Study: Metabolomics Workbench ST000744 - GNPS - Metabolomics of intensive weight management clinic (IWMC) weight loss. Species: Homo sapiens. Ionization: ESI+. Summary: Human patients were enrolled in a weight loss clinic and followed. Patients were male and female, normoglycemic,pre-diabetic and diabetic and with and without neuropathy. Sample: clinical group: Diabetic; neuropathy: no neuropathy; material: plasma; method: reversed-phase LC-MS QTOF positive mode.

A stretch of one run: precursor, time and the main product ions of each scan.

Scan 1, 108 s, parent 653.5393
Large (> 20 %): 653.5453 | Medium (5–20 %): 59.0621, 515.3959 | Small (≤ 5 %): 147.1150, 301.1369, 349.2068, 349.2234, 513.7600, 515.4185, 522.3544, 617.3544, 635.4058, 636.3945, 644.9648

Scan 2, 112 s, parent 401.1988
Large (> 20 %): 401.1985 | Medium (5–20 %): 319.1949, 341.1848 | Small (≤ 5 %): 59.0683, 85.0266, 195.1107, 281.1809, 341.0901, 342.2637, 343.1927, 360.2194, 366.3327, 383.3330, 384.3086

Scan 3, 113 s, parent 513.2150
Large (> 20 %): 457.1521, 513.2173 | Medium (5–20 %): 184.0722, 186.0780, 442.3781, 460.3904, 478.3995, 495.3603, 496.4054 | Small (≤ 5 %): 104.1076, 185.0756, 187.0817, 233.1122, 432.3991

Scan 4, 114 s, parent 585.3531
Large (> 20 %): 361.2302, 550.4629, 567.4027, 568.4611 | Medium (5–20 %): 59.0628, 171.1498, 251.1960, 279.2268, 299.1469, 305.2084, 532.4410, 549.2988, 567.4252, 583.5038

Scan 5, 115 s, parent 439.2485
Large (> 20 %): 319.1940, 439.2463 | Medium (5–20 %): 379.2189 | Small (≤ 5 %): 133.0629, 135.0793, 159.1170, 161.1320, 207.1019, 263.1273, 305.1734, 320.1996, 337.2086, 379.1534, 379.2481

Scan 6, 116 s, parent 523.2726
Large (> 20 %): 59.0616, 184.0717, 505.3510, 505.4289, 523.2717 | Medium (5–20 %): 104.1055, 185.0749, 359.1810, 463.1645, 469.4084, 487.4119, 521.6913 | Small (≤ 5 %): 105.1091, 279.2293

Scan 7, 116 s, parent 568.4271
Large (> 20 %): 510.3567 | Medium (5–20 %): 184.0728, 492.3447 | Small (≤ 5 %): 104.1076

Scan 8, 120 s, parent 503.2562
Large (> 20 %): 313.1189, 447.1962, 503.2549 | Medium (5–20 %): 171.1181, 257.0591, 283.1046, 435.1677, 485.4100 | Small (≤ 5 %): 133.0634, 227.0478, 229.0065, 391.1285, 467.3912, 486.2860

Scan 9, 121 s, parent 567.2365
Large (> 20 %): 567.2407 | Medium (5–20 %): 59.0628, 509.3807, 526.2338, 549.4636 | Small (≤ 5 %): 319.1978, 507.2827, 507.2967, 507.3371, 509.1812, 525.2465, 532.4457, 549.4444, 550.4652

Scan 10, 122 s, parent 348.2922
Large (> 20 %): 330.9996, 348.2892 | Medium (5–20 %): 220.1259, 286.8899, 307.1878, 307.2111, 331.2701 | Small (≤ 5 %): 113.0565, 174.9960, 239.2352, 254.9994, 281.2461, 313.2487, 313.2676

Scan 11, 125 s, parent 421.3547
Large (> 20 %): 89.0592, 133.0845, 239.1489, 320.1922, 326.0468 | Medium (5–20 %): 59.0674, 88.1143, 172.9402, 177.1141, 256.9871, 257.0037, 319.1920, 361.2171, 403.3547

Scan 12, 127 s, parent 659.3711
Large (> 20 %): 129.1025, 659.3671 | Medium (5–20 %): 87.0565, 460.2874, 553.2673 | Small (≤ 5 %): 129.1410, 171.1510, 301.1436, 459.2911, 531.2874, 599.2211, 599.4214, 623.4195, 642.4518

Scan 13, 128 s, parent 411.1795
Large (> 20 %): 133.0638, 411.1813 | Medium (5–20 %): 215.1096, 277.1062, 296.1785, 393.3417 | Small (≤ 5 %): 59.0617, 89.0594, 105.0722, 163.1526, 304.6972, 310.1635, 327.0787, 351.1781

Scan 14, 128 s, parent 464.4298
Large (> 20 %): 88.1125, 171.1397, 292.2979, 429.3395, 447.3518, 464.4297 | Medium (5–20 %): 205.1636, 223.1703, 281.0522, 282.0551, 310.3007, 401.3465, 411.3246, 446.3049

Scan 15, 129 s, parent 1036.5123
Large (> 20 %): 531.2751, 548.3008, 1036.5143 | Medium (5–20 %): 397.2021 | Small (≤ 5 %): 119.0854, 133.0647, 263.1261, 307.1186, 411.1826, 489.2155, 547.2720

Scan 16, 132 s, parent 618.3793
Large (> 20 %): 88.1132, 618.3796 | Small (≤ 5 %): 531.2762, 558.3594, 558.4461, 616.4117

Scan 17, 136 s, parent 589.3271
Large (> 20 %): 589.3275 | Medium (5–20 %): 59.0625 | Small (≤ 5 %): 311.2549, 531.2742, 587.4483

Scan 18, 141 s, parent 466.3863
Large (> 20 %): 332.1516, 403.3589, 413.3417, 431.3525, 449.3652, 466.3853 | Medium (5–20 %): 189.1622, 207.1756, 235.1505, 236.1523, 305.2385, 331.1468, 389.3434, 395.3290

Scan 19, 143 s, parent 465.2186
Large (> 20 %): 220.1241, 235.1487, 331.1472, 465.2197 | Medium (5–20 %): 208.1293, 223.1492, 225.0662, 237.1638, 281.1127, 361.1959, 405.2198, 412.3282, 447.3300, 448.3565

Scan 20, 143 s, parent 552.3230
Large (> 20 %): 552.3290 | Medium (5–20 %): 88.1133, 476.2317, 494.2486, 496.3463, 511.2132, 511.3188, 517.3976, 517.4238, 535.2986, 535.4182, 535.4415 | Small (≤ 5 %): 59.0610, 184.0715

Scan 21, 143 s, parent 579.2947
Large (> 20 %): 301.1419 | Medium (5–20 %): 524.3672, 561.4948 | Small (≤ 5 %): 184.0765, 403.3568, 523.3677, 525.3676, 525.4506, 543.4915, 544.4553, 561.4638

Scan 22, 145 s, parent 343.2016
Large (> 20 %): 301.1378, 302.1423, 343.2015 | Medium (5–20 %): 163.0785, 325.2111, 326.3026 | Small (≤ 5 %): 59.0618, 240.2401, 283.2675, 293.2020, 302.0750, 302.2173, 325.1873, 326.3272

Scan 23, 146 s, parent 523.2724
Large (> 20 %): 403.2150, 505.4247, 523.2728 | Medium (5–20 %): 59.0620, 463.2250 | Small (≤ 5 %): 184.0729, 331.1422, 345.2740, 459.4384, 463.1832, 463.2673, 469.3973, 487.4033, 488.3986

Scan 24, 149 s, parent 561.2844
Large (> 20 %): 561.2877 | Medium (5–20 %): 59.0619 | Small (≤ 5 %): 337.2395, 441.1575, 441.1756, 449.3652, 459.2265, 501.3048, 520.2729, 525.3875, 543.4024, 543.4442, 543.4737, 544.4367

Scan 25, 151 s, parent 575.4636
Large (> 20 %): 279.1597, 280.1612, 557.4581, 575.4673 | Medium (5–20 %): 149.0222, 150.0268, 205.0851, 277.2148, 417.3705, 461.3611, 521.4386, 531.2712, 539.4348, 543.3933

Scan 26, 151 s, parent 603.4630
Large (> 20 %): 321.2124, 603.4695 | Small (≤ 5 %): 59.0641, 71.0632, 101.1090, 323.2804, 339.2263, 567.4011, 567.4904, 585.4572

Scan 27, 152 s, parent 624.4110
Large (> 20 %): 624.4117 | Medium (5–20 %): 59.0630, 589.4927, 607.5030 | Small (≤ 5 %): 184.0797, 329.0107, 504.3021, 571.4735, 571.4951, 589.4203, 589.4392, 589.4495, 607.4772, 622.4020

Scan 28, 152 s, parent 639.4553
Large (> 20 %): 527.1863, 582.2502, 583.2503, 639.4593 | Medium (5–20 %): 526.1868, 622.3149 | Small (≤ 5 %): 337.0236, 338.0265, 339.0303, 393.0861, 394.0900, 395.0936, 470.1201, 471.1219

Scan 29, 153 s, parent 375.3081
Large (> 20 %): 357.3042, 375.3094 | Medium (5–20 %): 256.9639, 315.2271, 340.3022 | Small (≤ 5 %): 55.0625, 71.0892, 101.0592, 119.0750, 129.0495, 239.2339, 358.3098

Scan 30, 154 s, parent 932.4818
Large (> 20 %): 637.3067, 654.3329 | Medium (5–20 %): 581.2421, 932.4876 | Small (≤ 5 %): 279.1591

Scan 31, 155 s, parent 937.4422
Large (> 20 %): 301.1421, 659.2891, 937.4417 | Small (≤ 5 %): 583.3746, 637.3118, 638.3084

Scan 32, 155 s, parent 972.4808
Large (> 20 %): 637.3066, 654.3336, 972.4834 | Medium (5–20 %): 581.2430, 638.3114 | Small (≤ 5 %): 525.1811, 582.2464, 655.3344

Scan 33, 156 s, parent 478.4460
Large (> 20 %): 88.1130, 478.4457 | Medium (5–20 %): 461.3386 | Small (≤ 5 %): 167.9957, 173.1277, 279.1591, 297.1466, 442.3705, 443.3611, 460.2100, 460.3977

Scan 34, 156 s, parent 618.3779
Large (> 20 %): 88.1123, 618.3800 | Medium (5–20 %): 531.2689 | Small (≤ 5 %): 119.0866, 337.2360, 338.2378, 339.2520, 340.2553

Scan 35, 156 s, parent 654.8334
Large (> 20 %): 581.2444, 582.2485, 637.3066, 638.3109 | Medium (5–20 %): 337.0241, 393.0879, 525.1819, 526.1842 | Small (≤ 5 %): 394.0923, 469.1209, 654.8344

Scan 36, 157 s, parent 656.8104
Large (> 20 %): 581.2426, 583.2496, 637.3060, 639.3130, 640.3161, 656.8094 | Medium (5–20 %): 525.1817, 527.1843, 582.2432, 584.2562, 638.3098, 654.3336 | Small (≤ 5 %): 526.1907, 648.2942

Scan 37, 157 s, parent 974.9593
Large (> 20 %): 637.3073, 638.3074, 654.3320, 659.2890, 974.9620 | Medium (5–20 %): 581.2426, 660.2906 | Small (≤ 5 %): 525.1763, 582.2421, 639.3176, 640.3171, 655.3324, 656.3428, 966.4457

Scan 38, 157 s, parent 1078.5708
Large (> 20 %): 531.2764, 1078.5708 | Medium (5–20 %): 397.2021, 548.3045 | Small (≤ 5 %): 119.0853, 235.1494, 263.1293, 307.1169, 411.1852, 659.2880

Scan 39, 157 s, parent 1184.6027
Large (> 20 %): 531.2762, 1184.6050 | Medium (5–20 %): 548.3015, 637.3081 | Small (≤ 5 %): 119.0859, 263.1303, 307.1200, 397.1995, 411.1839, 654.3327

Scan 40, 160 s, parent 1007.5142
Large (> 20 %): 369.2962, 370.3015, 637.3069, 724.4066, 947.5176, 1007.5204 | Medium (5–20 %): 371.2986, 371.3142, 638.3113, 654.3315, 655.3299, 659.2705, 660.2849, 725.4235

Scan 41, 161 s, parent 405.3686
Large (> 20 %): 405.3693 | Medium (5–20 %): 59.0621 | Small (≤ 5 %): 293.2468, 347.2406, 387.3321, 387.3766

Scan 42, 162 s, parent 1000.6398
Large (> 20 %): 151.0966, 347.3207, 364.3441, 1000.6414 | Small (≤ 5 %): 133.0829, 581.2509, 637.2758, 637.3058, 659.2882, 660.2598, 660.2946, 675.2645, 970.3656

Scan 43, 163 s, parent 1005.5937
Large (> 20 %): 369.2971, 1005.5966 | Medium (5–20 %): 945.5176 | Small (≤ 5 %): 553.2542, 659.2784, 735.2716, 963.4899

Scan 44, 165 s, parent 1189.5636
Large (> 20 %): 553.2593, 1189.5613 | Small (≤ 5 %): 534.2649, 551.4867, 659.2822, 659.3096, 1129.4875, 1129.6926

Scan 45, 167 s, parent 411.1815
Large (> 20 %): 133.0635, 411.1850 | Medium (5–20 %): 59.0621, 59.0681, 133.1428, 306.9738, 310.1980, 310.2177, 350.9629 | Small (≤ 5 %): 109.1017, 119.0842, 293.2273, 393.3484, 394.2951

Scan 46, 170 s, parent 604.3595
Large (> 20 %): 604.3622 | Medium (5–20 %): 74.0975, 323.2710, 324.2892, 325.2697, 326.2708, 531.2675, 587.4584 | Small (≤ 5 %): 119.0856, 306.2709, 326.2994, 526.8949, 544.3640, 569.4149

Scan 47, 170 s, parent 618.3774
Large (> 20 %): 88.1127, 618.3752 | Small (≤ 5 %): 88.0751, 119.0840, 219.1779, 337.2318, 338.2350, 339.2525, 340.2506, 382.1729, 397.1935, 531.2746, 558.3524, 616.4193

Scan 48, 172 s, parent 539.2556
Large (> 20 %): 539.2544 | Medium (5–20 %): 159.0803, 175.0146, 184.0729, 231.0780, 483.1952 | Small (≤ 5 %): 104.1082, 107.0494, 185.0800, 253.1229, 284.2625, 504.4240, 521.3837, 522.4290

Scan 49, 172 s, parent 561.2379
Large (> 20 %): 561.2369 | Small (≤ 5 %): 321.2898, 413.3443, 433.4005, 459.4455, 501.3015, 502.2995, 525.4706, 543.3826, 543.4756

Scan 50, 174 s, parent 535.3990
Large (> 20 %): 535.4054 | Medium (5–20 %): 59.0622, 398.0595, 481.4343, 499.4243, 499.4655, 517.4314, 518.2509, 526.8845 | Small (≤ 5 %): 120.0896, 238.1840, 240.1217, 414.9522, 517.4717

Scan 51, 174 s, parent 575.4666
Large (> 20 %): 557.4609, 575.4681 | Medium (5–20 %): 149.0237, 150.0253, 205.0852, 206.0869, 279.1589, 280.1620, 433.1544, 433.3252, 521.4418, 539.4642 | Small (≤ 5 %): 377.0958, 403.3655

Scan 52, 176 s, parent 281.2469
Large (> 20 %): 149.0233, 150.0262, 151.0280 | Medium (5–20 %): 207.0910, 281.2487 | Small (≤ 5 %): 81.0710, 121.0295, 122.0326, 123.0345, 205.0882, 206.0845, 206.0969, 245.2207, 263.1537

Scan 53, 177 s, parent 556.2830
Large (> 20 %): 539.2560, 556.2748 | Medium (5–20 %): 159.0803, 357.0680, 371.1021, 373.1013, 483.1976, 539.4394 | Small (≤ 5 %): 175.0145, 231.0795, 355.0664, 356.0714, 371.2313, 372.1049

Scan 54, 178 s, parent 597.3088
Large (> 20 %): 562.4893, 597.3122 | Medium (5–20 %): 59.0633, 281.2477, 317.2706, 455.1363, 544.4836, 561.4890, 579.4984, 580.5087 | Small (≤ 5 %): 263.2345, 299.2592, 526.4737, 580.4789

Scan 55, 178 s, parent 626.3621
Large (> 20 %): 626.3647 | Medium (5–20 %): 88.1130, 433.3664, 609.4836 | Small (≤ 5 %): 219.1768, 563.3831, 566.3461, 566.3754, 573.4680, 591.4189, 591.4876, 609.3903, 609.4091, 609.4299

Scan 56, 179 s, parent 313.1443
Large (> 20 %): 91.0555, 149.0233, 205.0880, 313.1470 | Medium (5–20 %): 212.1391 | Small (≤ 5 %): 59.0675, 65.0392, 121.0277, 229.1579, 239.0760, 281.2413, 281.2600, 295.2427, 296.2148

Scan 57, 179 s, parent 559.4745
Large (> 20 %): 559.4738 | Medium (5–20 %): 541.4545 | Small (≤ 5 %): 59.0617, 88.1141, 135.0787, 147.1169, 374.1039, 391.3425, 461.3514, 499.2204, 523.4560, 542.3153, 542.3580

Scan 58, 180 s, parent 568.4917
Large (> 20 %): 497.4388, 515.4492, 533.4644, 551.4668 | Medium (5–20 %): 265.2150, 415.3449, 417.3569, 417.4041, 458.1386, 458.1616, 487.4507, 533.5112 | Small (≤ 5 %): 279.2221, 533.4150

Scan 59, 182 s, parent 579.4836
Large (> 20 %): 301.1422 | Medium (5–20 %): 561.4867 | Small (≤ 5 %): 59.0639, 279.1614, 300.1891, 301.2506, 391.3936, 543.4713, 543.4905

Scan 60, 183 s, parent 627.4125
Large (> 20 %): 219.1733, 627.4119 | Medium (5–20 %): 433.3665, 434.3722, 610.3914 | Small (≤ 5 %): 59.0634, 97.0765, 167.0741, 574.4997, 592.4785, 609.2947, 610.4240, 610.4694, 610.5217

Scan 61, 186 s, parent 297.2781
Large (> 20 %): 149.0234, 150.0263, 206.0912, 280.1632 | Medium (5–20 %): 205.0860, 279.2326 | Small (≤ 5 %): 59.0599, 95.0848, 121.0308, 121.1081, 122.0341, 196.1345, 279.1545, 279.1690

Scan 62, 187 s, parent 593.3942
Large (> 20 %): 307.1075, 363.1734, 419.2297, 540.4502, 558.4645, 575.4586, 576.4667, 576.4989 | Medium (5–20 %): 251.0417, 279.2295, 280.2340, 475.2880, 475.3064, 522.4405

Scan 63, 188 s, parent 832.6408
Large (> 20 %): 184.0732, 487.2307, 649.5140, 772.4082, 772.5052, 815.6083 | Medium (5–20 %): 548.2009, 554.2485, 698.4346, 698.4884, 814.5966, 815.3380, 815.3541, 815.4146

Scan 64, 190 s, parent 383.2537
Large (> 20 %): 323.2281, 383.2550 | Medium (5–20 %): 301.1386 | Small (≤ 5 %): 324.2312, 341.2389

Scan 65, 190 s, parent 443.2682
Large (> 20 %): 309.2109, 323.2262, 383.2514, 443.2649 | Small (≤ 5 %): 324.2305, 327.2234, 341.2360, 401.2645, 408.3529

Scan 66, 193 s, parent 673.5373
Large (> 20 %): 329.2436, 673.5362 | Medium (5–20 %): 367.2842, 389.2642 | Small (≤ 5 %): 613.5064

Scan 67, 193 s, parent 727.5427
Large (> 20 %): 667.5211 | Medium (5–20 %): 309.2088, 323.2262, 443.2695, 607.5007, 727.5436 | Small (≤ 5 %): 383.2502, 668.5181, 689.5068

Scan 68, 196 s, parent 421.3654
Large (> 20 %): 421.3649 | Medium (5–20 %): 169.0255 | Small (≤ 5 %): 59.0622, 112.9996, 143.1173, 231.0073, 326.0455, 337.1918, 338.2075, 339.2039, 361.1519, 380.2301, 386.3173, 403.3626

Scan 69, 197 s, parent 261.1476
Large (> 20 %): 98.9753, 99.9844, 140.0010, 141.0029, 159.0316, 201.0334 | Medium (5–20 %): 99.9763, 158.9930, 160.0379, 201.0634, 244.1534 | Small (≤ 5 %): 55.9902, 242.9541

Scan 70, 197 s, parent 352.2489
Large (> 20 %): 74.0986 | Medium (5–20 %): 279.0975, 335.1599, 335.2620, 335.3266 | Small (≤ 5 %): 59.0612, 127.0842, 163.1436, 205.0901, 335.2904

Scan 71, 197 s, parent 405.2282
Large (> 20 %): 323.2322, 405.2307 | Medium (5–20 %): 364.2318, 387.3145 | Small (≤ 5 %): 282.0575, 298.0753, 298.0935, 364.2520, 364.2857, 370.2337, 370.3043, 382.2396, 388.2817, 388.3123

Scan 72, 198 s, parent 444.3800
Large (> 20 %): 59.0626, 444.3823 | Medium (5–20 %): 324.2281 | Small (≤ 5 %): 167.1065, 301.1413, 310.2098, 323.2240, 335.2891, 363.3529, 381.3844, 384.2470, 391.3526, 409.3838, 427.3871

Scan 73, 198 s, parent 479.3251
Large (> 20 %): 59.0626, 88.1128, 479.3277 | Medium (5–20 %): 89.1153 | Small (≤ 5 %): 88.0807, 391.2817, 392.2774, 397.2354, 413.2768, 419.2242, 443.3937, 461.3963, 461.4292, 462.2952

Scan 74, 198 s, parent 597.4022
Large (> 20 %): 219.1745, 597.4049 | Medium (5–20 %): 319.2260, 562.4915, 579.5150 | Small (≤ 5 %): 163.1120, 203.1478, 281.2451, 301.2151, 544.4943, 561.4749, 580.3682, 580.4819, 580.5103

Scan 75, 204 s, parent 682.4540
Large (> 20 %): 682.4540 | Medium (5–20 %): 59.0632, 637.3608, 665.3482 | Small (≤ 5 %): 119.0838, 237.1690, 385.3640, 411.1882, 531.2639, 531.2813, 638.3442, 665.4494, 665.4843, 673.9771

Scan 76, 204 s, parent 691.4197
Large (> 20 %): 301.1412, 413.2669, 691.4196

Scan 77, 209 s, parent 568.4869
Large (> 20 %): 279.2318, 497.4329, 515.4497, 533.4612, 551.4664, 568.4841 | Medium (5–20 %): 265.2180, 487.4456, 505.4603, 551.3477 | Small (≤ 5 %): 389.3346, 415.3657, 433.3593, 473.4433

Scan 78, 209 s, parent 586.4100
Large (> 20 %): 119.0834, 569.3486, 569.3887 | Medium (5–20 %): 135.0791, 273.2510, 279.2255, 425.3365, 435.2801, 523.4681, 533.4974, 569.3192, 569.4250, 569.4786 | Small (≤ 5 %): 551.4665

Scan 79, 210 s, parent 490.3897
Large (> 20 %): 100.1120, 490.3936 | Small (≤ 5 %): 55.0566, 83.0841, 99.0919, 102.1300, 205.9885, 317.1050, 318.1062, 391.2800, 455.3560, 455.3658, 473.3707, 488.8121

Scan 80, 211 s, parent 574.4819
Large (> 20 %): 149.0226, 205.0849, 279.1599, 557.4590 | Medium (5–20 %): 277.2173, 279.2319, 539.4440 | Small (≤ 5 %): 265.2206, 296.1800, 373.3038, 473.3671, 521.4208, 521.4448, 556.4540

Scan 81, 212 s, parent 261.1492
Large (> 20 %): 98.9763, 160.0011, 160.0375, 201.0272 | Medium (5–20 %): 99.9822, 140.0002, 140.0074, 141.0058, 158.9959, 159.0323, 200.0226, 201.0570, 226.1667, 244.1585

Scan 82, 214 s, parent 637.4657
Large (> 20 %): 581.2469, 637.4636 | Medium (5–20 %): 601.4053, 628.9540 | Small (≤ 5 %): 59.0626, 89.0616, 177.1188, 337.0200, 385.3650, 413.2663, 449.1297, 525.1810, 577.3556, 581.2880

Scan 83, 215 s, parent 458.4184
Large (> 20 %): 88.1118, 398.3032, 423.3767, 441.3221, 458.4183 | Medium (5–20 %): 315.1851, 324.2337, 377.3087, 397.3016, 398.2761, 423.3126, 440.3578, 441.3563, 441.3939

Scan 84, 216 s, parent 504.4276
Large (> 20 %): 428.3647, 446.3777, 504.4289 | Medium (5–20 %): 391.2870, 469.3542 | Small (≤ 5 %): 59.0622, 149.0222, 164.0835, 165.0887, 174.1296, 313.2696, 324.2246, 353.2067, 427.0090

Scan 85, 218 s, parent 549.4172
Large (> 20 %): 540.9044, 549.4177 | Medium (5–20 %): 133.0866, 177.1129, 489.2525, 532.2697, 532.4394 | Small (≤ 5 %): 89.0612, 221.1376, 309.1896, 317.0999, 406.2477, 532.2905, 541.4033

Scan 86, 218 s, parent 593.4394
Large (> 20 %): 277.2213, 279.2341, 280.2367, 512.4592, 533.3423, 540.4565, 558.4652, 575.4223, 575.5046, 576.3547, 576.4666, 576.4774, 584.9243, 585.4187

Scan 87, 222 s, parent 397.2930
Large (> 20 %): 337.2435, 397.2932 | Medium (5–20 %): 119.0252, 155.0307, 173.0436, 285.1651, 380.3517 | Small (≤ 5 %): 88.1101, 98.9738, 252.9581, 263.1241, 285.1791, 329.3365, 339.1730

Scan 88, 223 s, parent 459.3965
Large (> 20 %): 59.0619, 301.1443, 459.3908 | Medium (5–20 %): 88.1136, 401.3418 | Small (≤ 5 %): 69.0464, 153.0171, 341.2166, 399.3027, 403.2184, 403.2414, 424.3191, 441.3377, 442.3672

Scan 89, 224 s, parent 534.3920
Large (> 20 %): 534.3871 | Medium (5–20 %): 88.1133, 144.1137, 397.0337, 427.0827, 439.1230, 439.1374, 457.2924, 474.2764, 499.3849, 499.4273, 517.2363, 517.3307, 517.3509

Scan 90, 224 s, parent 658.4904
Large (> 20 %): 658.4937 | Medium (5–20 %): 177.0899, 598.4327 | Small (≤ 5 %): 133.0651, 133.0888, 459.2703, 556.1222, 596.9052, 597.4122, 617.1819, 617.4536, 623.4444, 641.4075, 641.4885

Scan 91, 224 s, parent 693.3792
Large (> 20 %): 693.3815 | Medium (5–20 %): 413.2666, 414.2715, 415.2719 | Small (≤ 5 %): 59.0620, 300.1888, 301.1420, 302.1470, 303.1444, 303.1726, 633.4100, 633.4399
